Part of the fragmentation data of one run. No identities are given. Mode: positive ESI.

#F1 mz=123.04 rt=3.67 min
105.034 100
105.070 1

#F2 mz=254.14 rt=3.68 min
105.034 57
106.037 4
107.086 1
115.076 72
149.060 7
150.063 13
163.075 100

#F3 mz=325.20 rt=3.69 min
107.049 40
107.086 50
109.065 37
109.101 34
121.101 36
123.080 41
125.096 48
133.065 42
137.096 43
149.060 33
149.096 35
163.111 34
165.091 33
191.106 32
271.169 38
289.179 92
307.189 49
325.198 100

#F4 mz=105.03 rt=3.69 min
103.054 1
105.034 100

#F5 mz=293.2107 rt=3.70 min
105.070 30
107.086 55
109.101 30
119.086 37
121.101 33
125.096 35
131.086 27
133.101 42
137.096 29
145.101 30
147.117 36
149.096 48
151.112 65
159.117 33
163.111 31
257.190 27
275.200 100
293.210 87

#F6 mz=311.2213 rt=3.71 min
105.070 31
107.086 73
109.101 37
111.081 36
119.086 33
121.101 39
125.096 100
133.101 38
139.112 27
145.101 26
147.116 26
149.096 32
151.112 27
161.096 30
163.112 27
189.112 32
275.200 95
293.210 72

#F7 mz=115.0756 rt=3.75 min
109.247 2
115.076 100

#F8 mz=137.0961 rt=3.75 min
107.086 8
109.065 12
109.101 67
119.086 18
137.096 100

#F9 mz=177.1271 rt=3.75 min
105.070 6
107.049 1
107.086 9
109.065 1
117.070 12
119.086 3
121.065 2
121.101 7
131.085 15
133.101 23
135.080 4
135.117 8
149.023 6
149.096 2
149.132 17
159.081 2
159.117 39
177.127 100

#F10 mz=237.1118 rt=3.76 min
105.034 70
115.075 100
125.023 3
135.080 1
163.075 39
163.111 1
191.106 1

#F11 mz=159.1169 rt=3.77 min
105.034 1
105.070 7
115.055 1
117.070 28
119.086 1
128.951 3
129.070 1
130.078 1
131.085 31
135.945 1
144.093 1
146.961 1
157.101 2
159.117 100

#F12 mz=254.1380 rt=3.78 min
105.034 22
115.076 100
163.075 37

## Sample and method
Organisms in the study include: Homo sapiens, Felis catus
Instrument: qExactive
Sample: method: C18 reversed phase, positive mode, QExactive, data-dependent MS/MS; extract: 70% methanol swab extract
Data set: Fermentation Festival Samples GNPS
